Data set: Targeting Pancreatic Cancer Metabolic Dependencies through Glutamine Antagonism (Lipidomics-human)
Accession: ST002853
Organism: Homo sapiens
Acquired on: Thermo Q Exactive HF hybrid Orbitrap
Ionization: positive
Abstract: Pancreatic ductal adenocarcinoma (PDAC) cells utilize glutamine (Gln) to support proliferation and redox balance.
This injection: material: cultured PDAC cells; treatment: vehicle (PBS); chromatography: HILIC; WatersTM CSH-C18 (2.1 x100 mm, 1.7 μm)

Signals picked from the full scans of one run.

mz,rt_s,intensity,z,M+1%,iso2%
77.743,1495,4.4e4,-,-,-
870.701,1495,3.3e4,-,-,-
77.762,1495,3.3e4,-,-,-
121.522,1495,3.2e4,-,-,-
121.477,1495,2.9e4,-,-,-
135.102,1495,2.9e4,-,-,-
121.510,1495,2.9e4,-,-,-
213.036,1495,2.8e4,-,-,-
173.078,1495,2.4e4,-,-,-
121.463,1495,2.2e4,-,-,-
121.526,1495,1.9e4,-,-,-
466.841,1496,8.2e4,-,-,-
121.538,1496,5.7e4,-,-,-
764.737,1496,5.6e4,-,-,-
294.905,1496,4.0e4,-,-,-
84.964,1496,3.9e4,-,-,-
466.854,1496,3.7e4,-,-,-
410.850,1496,3.6e4,-,-,-
160.916,1496,3.5e4,-,-,-
121.500,1496,2.9e4,-,-,-
77.765,1496,2.9e4,-,-,-
561.828,1496,2.7e4,-,-,-
77.773,1496,2.7e4,-,-,-
928.756,1496,2.6e4,-,-,-
749.801,1496,2.5e4,-,-,-
302.905,1496,2.2e4,-,-,-
252.025,1497,9.3e4,-,-,-
77.734,1497,4.3e4,-,-,-
128.634,1497,3.6e4,-,-,-
204.220,1497,3.4e4,-,-,-
74.086,1497,3.2e4,-,-,-
234.980,1497,3.0e4,-,-,-
572.805,1497,2.5e4,-,-,-
319.895,1497,2.4e4,-,-,-
177.976,1497,2.3e4,-,-,-
634.818,1497,2.1e4,-,-,-
209.942,1497,2.0e4,-,-,-
77.768,1498,7.8e4,-,-,-
711.755,1498,4.3e4,-,-,-
516.815,1498,2.0e4,-,-,-
665.818,1498,2.0e4,-,-,-
121.494,1500,8.2e4,-,-,-
121.450,1500,4.5e4,-,-,-
217.104,1500,4.2e4,-,-,-
583.809,1500,2.9e4,-,-,-
77.722,1500,2.4e4,-,-,-
121.516,1501,9.6e4,-,-,-
77.779,1501,4.9e4,-,-,-
206.915,1502,2.5e4,-,-,-
140.971,1503,1.4e5,-,-,-
203.171,1503,3.1e4,-,-,-
216.226,1503,2.4e4,-,-,-
127.123,1503,2.2e4,-,-,-
121.519,1505,6.1e4,-,-,-
121.474,1505,6.1e4,-,-,-
77.747,1505,4.9e4,-,-,-
121.497,1505,3.6e4,-,-,-
77.735,1505,3.0e4,-,-,-
496.819,1505,2.7e4,-,-,-
124.004,1505,2.3e4,-,-,-
121.540,1506,2.1e4,-,-,-
121.473,1507,4.2e4,-,-,-
228.006,1510,2.1e4,-,-,-
128.928,1511,1.1e5,-,-,-
128.981,1511,1.1e5,-,-,-
128.980,1512,9.5e4,-,-,-
434.812,1518,2.0e4,-,-,-
302.868,1519,3.4e4,-,-,-
368.840,1519,1.9e4,-,-,-
220.919,1521,3.2e4,-,-,-
260.912,1521,3.0e4,-,-,-
236.897,1522,5.5e4,-,-,-
170.925,1523,3.2e4,-,-,-
123.065,1523,2.0e4,-,-,-
121.517,1525,2.6e4,-,-,-
162.009,1525,2.4e4,-,-,-
195.974,1526,2.8e4,-,-,-
382.315,1526,2.0e4,-,-,-
197.009,1527,4.3e4,-,-,-
250.891,1527,3.3e4,-,-,-
324.859,1527,2.2e4,-,-,-
143.011,1527,2.2e4,-,-,-
218.895,1529,1.4e5,-,-,-
171.959,1529,6.6e4,-,-,-
284.867,1529,5.7e4,-,-,-
155.982,1529,5.4e4,-,-,-
202.918,1529,4.8e4,-,-,-
252.871,1529,3.3e4,-,-,-
146.926,1529,3.1e4,-,-,-
143.048,1529,3.1e4,-,-,-
184.920,1529,2.7e4,-,-,-
318.842,1529,2.0e4,-,-,-
276.885,1529,1.9e4,-,-,-
121.474,1530,2.4e4,-,-,-
99.092,1532,4.0e4,-,-,-
266.865,1532,3.2e4,-,-,-
300.841,1535,4.2e4,-,-,-
121.474,1535,2.5e4,-,-,-
77.769,1535,2.3e4,-,-,-
178.903,1536,1.1e5,-,-,-
218.892,1536,4.4e4,1,13,-
200.894,1536,2.8e4,-,-,-
121.518,1536,2.7e4,-,-,-
234.869,1537,1.2e5,-,-,-
282.839,1537,4.8e4,-,-,-
438.751,1537,2.1e4,-,-,-
98.009,1539,2.3e4,-,-,-
338.805,1540,2.3e4,-,-,-
121.474,1543,2.6e4,-,-,-
77.746,1543,2.2e4,-,-,-
176.917,1545,4.0e4,-,-,-
94.947,1545,3.9e4,-,-,-
252.048,1545,3.7e4,-,-,-
80.954,1545,2.0e4,-,-,-
77.769,1546,2.4e4,-,-,-
94.914,1547,3.9e4,-,-,-
74.086,1547,2.4e4,-,-,-
234.866,1549,6.4e4,-,-,-
298.813,1550,1.5e5,-,-,-
180.872,1550,6.2e4,-,-,-
316.785,1550,5.3e4,-,-,-
137.980,1550,5.0e4,-,-,-
370.753,1550,4.7e4,-,-,-
252.841,1550,4.6e4,-,-,-
276.831,1550,4.3e4,-,-,-
168.898,1550,3.9e4,-,-,-
172.919,1550,2.6e4,-,-,-
376.787,1550,2.6e4,-,-,-
414.734,1550,2.5e4,-,-,-
414.743,1550,2.5e4,-,-,-
234.840,1550,2.1e4,-,-,-
372.779,1550,2.0e4,-,-,-
153.958,1552,1.0e5,-,-,-
332.788,1552,9.2e4,-,-,-
216.868,1552,7.0e4,-,-,-
152.920,1552,5.4e4,1,14,24
196.875,1552,5.3e4,-,-,-
300.811,1552,3.4e4,-,-,-
236.863,1552,2.7e4,-,-,-
77.746,1552,2.4e4,-,-,-
470.700,1552,2.2e4,-,-,-
334.786,1552,2.2e4,-,-,-
235.903,1552,2.2e4,-,-,-
198.923,1553,1.5e5,-,-,-
232.842,1553,7.2e4,-,-,-
354.779,1553,4.9e4,-,-,-
375.213,1553,3.8e4,-,-,-
232.040,1553,2.8e4,-,-,-
121.517,1553,2.4e4,-,-,-
176.832,1554,5.2e4,-,-,-
94.913,1554,4.5e4,-,-,-
138.920,1554,4.3e4,-,-,-
454.726,1554,2.3e4,-,-,-
77.746,1556,2.2e4,-,-,-
176.834,1558,4.0e4,-,-,-
121.518,1558,2.9e4,-,-,-
398.760,1558,2.4e4,-,-,-
252.867,1558,2.0e4,-,-,-
121.473,1561,2.8e4,-,-,-
316.815,1563,5.6e4,-,-,-
77.769,1563,2.2e4,-,-,-
268.844,1564,3.0e4,-,-,-
77.769,1568,2.3e4,-,-,-
121.473,1571,2.6e4,-,-,-
98.010,1571,2.4e4,-,-,-
203.172,1571,2.4e4,-,-,-
77.746,1571,2.2e4,-,-,-
292.859,1572,2.0e4,-,-,-
300.841,1574,3.0e4,-,-,-
236.893,1575,2.7e4,-,-,-
218.895,1576,7.4e4,-,-,-
202.918,1576,2.9e4,-,-,-
77.768,1576,2.3e4,-,-,-
121.495,1576,2.0e4,-,-,-
252.871,1578,4.6e4,-,-,-
276.885,1578,2.0e4,-,-,-
143.011,1579,2.8e4,-,-,-
121.518,1583,2.6e4,-,-,-
121.474,1583,2.6e4,-,-,-
77.746,1585,2.0e4,-,-,-
97.974,1587,2.9e4,-,-,-
121.519,1589,2.5e4,-,-,-
143.011,1592,2.9e4,-,-,-
179.035,1594,2.2e4,-,-,-
77.769,1597,2.4e4,-,-,-
212.040,1598,2.6e4,-,-,-
74.086,1598,2.6e4,-,-,-
123.016,1598,2.3e4,-,-,-
138.989,1600,2.1e4,-,-,-
121.472,1601,2.6e4,-,-,-
121.516,1601,2.5e4,-,-,-
77.745,1601,2.2e4,-,-,-
77.767,1601,2.2e4,-,-,-
143.011,1605,2.9e4,-,-,-
121.517,1605,2.6e4,-,-,-
121.473,1605,2.5e4,-,-,-
139.047,1605,2.3e4,-,-,-
77.745,1607,2.0e4,-,-,-
138.988,1608,2.2e4,-,-,-
123.066,1610,2.7e4,-,-,-
